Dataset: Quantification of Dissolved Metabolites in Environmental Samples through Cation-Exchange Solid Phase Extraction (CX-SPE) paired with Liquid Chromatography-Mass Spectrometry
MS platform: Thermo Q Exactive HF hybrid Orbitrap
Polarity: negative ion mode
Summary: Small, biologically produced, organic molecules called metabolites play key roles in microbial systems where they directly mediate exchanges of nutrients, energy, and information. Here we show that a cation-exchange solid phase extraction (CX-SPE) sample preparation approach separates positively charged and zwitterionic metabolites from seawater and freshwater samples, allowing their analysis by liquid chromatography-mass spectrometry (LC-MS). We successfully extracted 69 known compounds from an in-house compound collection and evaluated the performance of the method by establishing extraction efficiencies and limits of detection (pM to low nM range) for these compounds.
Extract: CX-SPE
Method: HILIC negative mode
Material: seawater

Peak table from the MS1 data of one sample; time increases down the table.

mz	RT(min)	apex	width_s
239.105	2.19	6.8e4	13
176.082	2.19	6.8e4	10
234.077	2.19	6.1e4	12
136.016	2.19	5.8e4	8
117.928	2.19	4.9e4	32
134.864	2.19	4.8e4	7
223.073	2.19	4.8e4	9
169.086	2.21	2.9e5	6
65.997	2.21	2.3e5	6
175.062	2.21	2.2e5	9
115.014	2.21	1.6e5	7
133.040	2.21	1.1e5	7
240.034	2.21	8.7e4	10
160.062	2.21	8.1e4	4
112.039	2.21	6.2e4	13
165.077	2.21	6.1e4	10
269.104	2.21	6.1e4	12
185.082	2.22	2.6e5	7
122.035	2.22	2.5e5	7
66.009	2.22	2.4e5	7
74.990	2.22	1.3e5	5
225.161	2.22	1.3e5	6
201.113	2.22	1.2e5	7
115.039	2.22	1.1e5	14
171.004	2.22	1.1e5	10
174.970	2.22	1.0e5	7
154.980	2.22	9.2e4	9
151.062	2.22	7.8e4	6
275.093	2.22	7.3e4	6
228.089	2.22	7.0e4	26
210.113	2.22	6.8e4	6
95.951	2.22	6.7e4	9
139.050	2.22	5.9e4	10
205.108	2.22	5.0e4	4
200.057	2.22	4.5e4	10
119.049	2.24	1.4e5	4
166.081	2.24	1.4e5	4
224.014	2.24	1.2e5	6
155.071	2.24	1.1e5	9
225.089	2.24	9.7e4	13
152.071	2.24	8.8e4	15
222.077	2.24	8.8e4	9
179.038	2.24	8.8e4	9
139.039	2.24	7.3e4	4
168.093	2.24	6.8e4	4
221.082	2.24	6.7e4	8
139.076	2.24	6.2e4	12
235.109	2.24	6.1e4	6
212.878	2.24	5.8e4	34
260.130	2.24	5.8e4	10
178.087	2.24	5.3e4	8
151.051	2.24	5.0e4	17
138.055	2.24	4.2e4	15
147.056	2.24	4.1e4	10
226.108	2.25	3.5e5	5
201.124	2.25	3.0e5	6
97.065	2.25	2.7e5	4
131.070	2.25	2.4e5	4
123.044	2.25	2.3e5	5
235.025	2.25	2.3e5	5
220.062	2.25	2.3e5	7
161.082	2.25	2.2e5	7
127.076	2.25	2.0e5	6
258.008	2.25	1.8e5	4
206.082	2.25	1.7e5	6
94.029	2.25	1.7e5	11
185.045	2.25	1.6e5	9
231.135	2.25	1.5e5	3
201.077	2.25	1.5e5	23
136.040	2.25	1.5e5	9
125.060	2.25	1.5e5	7
215.092	2.25	1.4e5	7
183.066	2.25	1.4e5	23
178.050	2.25	1.4e5	7
111.044	2.25	1.4e5	7
204.017	2.25	1.3e5	4
141.055	2.25	1.3e5	5
153.031	2.25	1.3e5	4
260.024	2.25	1.2e5	10
245.103	2.25	1.2e5	5
264.088	2.25	1.2e5	5
169.050	2.25	1.2e5	9
270.009	2.25	1.1e5	5
242.049	2.25	1.1e5	10
165.022	2.25	1.1e5	5
242.013	2.25	1.1e5	7
181.050	2.25	1.1e5	6
172.097	2.25	1.1e5	7
167.071	2.25	1.0e5	5
197.082	2.25	1.0e5	7
226.528	2.25	9.8e4	5
229.108	2.25	9.8e4	4
224.093	2.25	9.4e4	14
139.092	2.25	9.3e4	4
257.103	2.25	9.3e4	4
208.061	2.25	9.2e4	6
220.528	2.25	9.2e4	4
113.060	2.25	9.1e4	39
205.025	2.25	8.9e4	4
83.049	2.25	8.8e4	4
217.108	2.25	8.7e4	10
126.904	2.25	8.6e4	14
182.046	2.25	8.4e4	9
108.044	2.25	8.3e4	12
241.145	2.25	8.3e4	4
246.008	2.25	7.8e4	9
126.055	2.25	7.5e4	5
211.097	2.25	7.4e4	13
141.019	2.25	7.4e4	7
115.998	2.25	7.2e4	6
113.023	2.25	7.2e4	11
195.066	2.25	7.2e4	14
271.040	2.25	7.1e4	6
259.119	2.25	7.0e4	8
99.044	2.25	6.9e4	27
210.016	2.25	6.8e4	7
155.035	2.25	6.7e4	14
122.060	2.25	6.4e4	9
220.098	2.25	6.1e4	6
229.072	2.25	6.1e4	5
227.193	2.25	6.1e4	19
180.030	2.25	5.9e4	6
165.066	2.25	5.8e4	4
214.109	2.25	5.8e4	7
236.093	2.25	5.7e4	6
226.073	2.25	5.7e4	8
271.119	2.25	5.6e4	5
225.077	2.25	5.5e4	14
211.062	2.25	5.3e4	8
180.066	2.25	5.3e4	16
151.076	2.25	5.3e4	14
218.082	2.25	5.2e4	6
109.065	2.25	5.0e4	4
242.104	2.25	4.8e4	14
196.098	2.25	4.8e4	6
239.093	2.25	4.5e4	11
98.948	2.25	4.2e4	10
243.161	2.27	3.6e5	4
192.066	2.27	3.4e5	4
187.097	2.27	2.3e5	5
127.039	2.27	2.2e5	5
187.108	2.27	1.3e5	5
231.088	2.27	1.2e5	5
170.082	2.27	1.2e5	7
171.029	2.27	1.2e5	9
140.071	2.27	1.1e5	59
243.088	2.27	9.5e4	8
148.076	2.27	9.0e4	8
226.018	2.27	8.7e4	4
148.007	2.27	8.7e4	3
121.577	2.27	7.5e4	3
240.088	2.27	7.5e4	8
95.975	2.27	7.3e4	44
194.082	2.27	7.3e4	14
217.072	2.27	7.1e4	8
162.019	2.27	7.1e4	4
214.002	2.27	7.0e4	4
204.066	2.27	6.4e4	7
170.003	2.27	5.8e4	7
221.093	2.27	5.5e4	7
110.060	2.27	5.4e4	5
203.056	2.27	4.9e4	11
181.062	2.27	4.1e4	12
85.028	2.29	3.4e5	171
143.034	2.29	1.3e5	23
312.171	2.29	1.2e5	6
165.996	2.29	8.9e4	8
136.991	2.29	6.0e4	29
61.001	2.30	3.1e5	4
217.119	2.30	5.3e4	10
153.066	2.30	4.3e4	14
227.129	2.32	7.2e4	8
72.992	2.32	7.1e4	46
144.975	2.34	6.5e4	41
88.987	2.34	6.4e4	18
114.935	2.35	2.0e5	4
61.027	2.35	7.4e4	21
420.170	2.35	7.3e4	10
133.991	2.37	1.2e5	9
184.109	2.37	7.8e4	38
162.902	2.37	4.6e4	10
61.996	2.38	2.7e5	6
122.024	2.38	6.3e4	21
151.006	2.40	2.9e5	16
156.066	2.40	8.1e4	35
178.976	2.40	5.5e4	9
156.996	2.41	1.4e5	24
128.034	2.41	6.8e4	43
170.101	2.41	4.4e4	22
241.018	2.46	8.3e4	9
162.959	2.46	5.7e4	29
61.017	2.46	5.6e4	9
174.954	2.46	4.4e4	27
183.004	2.48	9.2e4	16
111.008	2.48	4.9e4	36
179.057	2.49	4.6e4	21
158.020	2.51	1.0e5	17
225.018	2.51	4.3e4	16
112.003	2.51	4.1e4	19
208.934	2.54	1.2e5	28
71.013	2.54	5.9e4	43
114.935	2.55	2.6e5	12
101.035	2.55	7.1e4	22
117.091	2.55	4.1e4	31
84.027	2.55	4.1e4	22
61.001	2.57	1.7e5	7
210.932	2.57	5.8e4	27
233.155	2.57	5.3e4	24
214.018	2.57	4.7e4	18
341.963	2.57	4.6e4	19
170.060	2.58	7.7e4	28
109.051	2.58	7.3e4	22
166.957	2.58	6.5e4	43
191.057	2.58	6.4e4	36
158.072	2.58	6.0e4	15
200.057	2.58	5.1e4	10
211.074	2.58	4.7e4	10
137.046	2.58	4.4e4	27
199.073	2.58	4.2e4	22
178.062	2.58	4.1e4	13
162.078	2.60	1.3e5	7
119.060	2.60	1.2e5	9
110.071	2.60	7.9e4	46
188.057	2.60	6.2e4	31
232.925	2.60	5.7e4	18
176.082	2.60	5.7e4	9
227.105	2.60	5.3e4	21
194.906	2.62	8.7e4	29
212.016	2.62	5.4e4	9
154.998	2.62	5.4e4	7
88.039	2.62	4.3e4	35
196.065	2.63	8.7e4	40
173.957	2.63	6.7e4	28
169.053	2.63	6.3e4	28
221.154	2.63	4.4e4	24
146.965	2.65	5.4e4	11
93.028	2.65	4.6e4	11
193.073	2.65	4.3e4	11
165.019	2.66	5.4e4	12
286.913	2.66	4.6e4	18
154.947	2.68	2.2e5	31
154.050	2.68	4.2e4	35
115.014	2.69	4.6e4	21
122.071	2.69	4.3e4	29
160.062	2.71	7.3e4	12
188.939	2.71	5.8e4	14
120.019	2.71	5.2e4	8
231.975	2.71	4.4e4	6
134.864	2.72	5.3e4	15
194.939	2.72	4.3e4	23
200.173	2.76	4.6e4	7
202.073	2.77	1.1e5	7
61.027	2.77	6.1e4	8
272.019	2.79	1.3e5	136
148.062	2.79	7.1e4	4
93.019	2.80	7.0e4	7
153.030	2.80	5.1e4	12
66.009	2.82	3.4e5	8
210.059	2.82	3.4e5	20
93.008	2.82	1.8e5	7
123.067	2.82	1.6e5	11
162.067	2.82	1.4e5	7
69.008	2.82	1.4e5	7
108.019	2.82	1.4e5	10
113.035	2.82	1.3e5	12
355.098	2.82	1.3e5	40
161.082	2.82	1.3e5	7
353.008	2.82	1.3e5	5
185.082	2.82	1.1e5	22
112.998	2.82	7.8e4	6
127.050	2.82	7.7e4	6
94.040	2.82	7.6e4	14
84.019	2.82	7.3e4	11
98.035	2.82	6.9e4	10
84.044	2.82	6.0e4	6
100.985	2.83	3.1e5	244
89.013	2.83	1.5e5	7
340.989	2.83	1.1e5	5
283.629	2.83	8.2e4	6
117.045	2.83	8.0e4	7
90.009	2.85	2.6e5	7
78.966	2.85	2.0e5	155
102.055	2.85	1.3e5	68
540.016	2.85	1.3e5	12
190.073	2.85	1.2e5	7
174.078	2.85	9.4e4	8
82.960	2.86	1.2e5	13
339.905	2.88	3.3e5	11
132.867	2.88	2.3e5	10
123.901	2.89	3.4e5	18
61.116	2.89	3.2e5	17
282.935	2.89	2.8e5	7
325.185	2.89	2.3e5	109
167.053	2.89	1.8e5	50
212.132	2.89	1.0e5	14
97.947	2.91	3.4e5	8
527.982	2.91	2.8e5	11
134.864	2.91	2.2e5	5
173.927	2.91	2.1e5	12
80.956	2.91	2.0e5	10
227.183	2.91	1.9e5	11
348.870	2.91	1.4e5	6
114.019	2.91	1.4e5	20
168.058	2.91	1.4e5	276
351.054	2.91	1.3e5	7
528.007	2.92	3.6e5	13
158.008	2.92	3.3e5	41
95.024	2.92	3.0e5	24
250.037	2.92	2.4e5	184
256.086	2.92	1.9e5	60
84.008	2.92	1.7e5	12
125.899	2.92	1.2e5	17
80.011	2.94	2.6e5	171
81.960	2.94	2.0e5	9
139.844	2.94	1.5e5	9
61.027	2.94	1.4e5	21
339.200	2.94	1.2e5	13
294.955	2.94	1.2e5	9
61.036	2.94	1.1e5	24
227.180	2.96	1.7e5	15
161.948	2.96	1.6e5	8
89.023	2.96	1.1e5	10
139.997	2.97	3.5e5	7
214.080	2.97	3.2e5	72
552.035	2.97	1.8e5	5
96.984	2.97	1.8e5	72
184.991	2.97	1.2e5	6
243.008	2.99	1.8e5	18
74.024	2.99	1.1e5	12
206.163	2.99	1.0e5	8
151.039	2.99	9.6e4	7
90.009	3.00	3.6e5	11
66.009	3.00	3.2e5	12
93.008	3.00	2.9e5	8
76.987	3.00	1.8e5	4
69.008	3.00	1.5e5	12
353.009	3.00	1.3e5	6
72.008	3.00	9.3e4	19
117.055	3.02	1.1e5	16
283.629	3.02	7.1e4	124
212.017	3.04	8.8e4	14
107.024	3.05	2.8e5	9
138.066	3.05	2.6e5	24
175.062	3.05	2.4e5	7
116.024	3.05	2.3e5	11
123.067	3.05	2.3e5	6
67.029	3.05	2.2e5	12
189.078	3.05	2.2e5	11
65.997	3.05	2.0e5	24
161.046	3.05	2.0e5	9
108.019	3.05	1.9e5	8
162.078	3.05	1.8e5	7
355.099	3.05	1.5e5	19
174.078	3.05	1.4e5	8
119.024	3.05	1.3e5	11
79.029	3.05	1.1e5	8
117.019	3.05	1.1e5	7
188.057	3.05	1.0e5	5
293.177	3.05	9.8e4	99
113.035	3.05	9.8e4	49
164.082	3.05	9.6e4	19
110.043	3.05	9.2e4	6
151.062	3.05	8.5e4	9
84.044	3.05	7.6e4	7
109.051	3.05	6.8e4	10
147.056	3.05	5.8e4	20
122.071	3.05	5.8e4	11
96.044	3.05	4.5e4	15
122.035	3.07	3.3e5	8
99.019	3.07	2.2e5	25
134.072	3.07	1.9e5	8
89.013	3.07	1.7e5	11
216.089	3.07	1.1e5	7
155.035	3.07	7.1e4	6
98.035	3.07	6.7e4	23
108.044	3.07	5.6e4	8
205.017	3.07	5.4e4	17
117.091	3.07	4.6e4	7
137.071	3.07	4.3e4	12
224.944	3.07	4.2e4	8
137.046	3.07	4.1e4	5
143.070	3.08	1.1e5	12
108.039	3.08	6.6e4	5
203.093	3.08	6.4e4	15
145.086	3.08	5.9e4	11
123.019	3.08	5.0e4	15
125.071	3.08	4.7e4	13
120.973	3.10	5.2e4	8
215.002	3.12	2.1e5	10
229.018	3.12	1.4e5	21
120.975	3.12	7.5e4	7
167.034	3.12	5.4e4	16
226.010	3.12	4.5e4	43
167.053	3.13	1.4e5	12
169.053	3.13	1.0e5	16
182.997	3.13	8.5e4	11
183.004	3.13	5.2e4	8
164.986	3.15	3.5e5	13
213.023	3.16	1.2e5	23
128.054	3.16	9.9e4	13
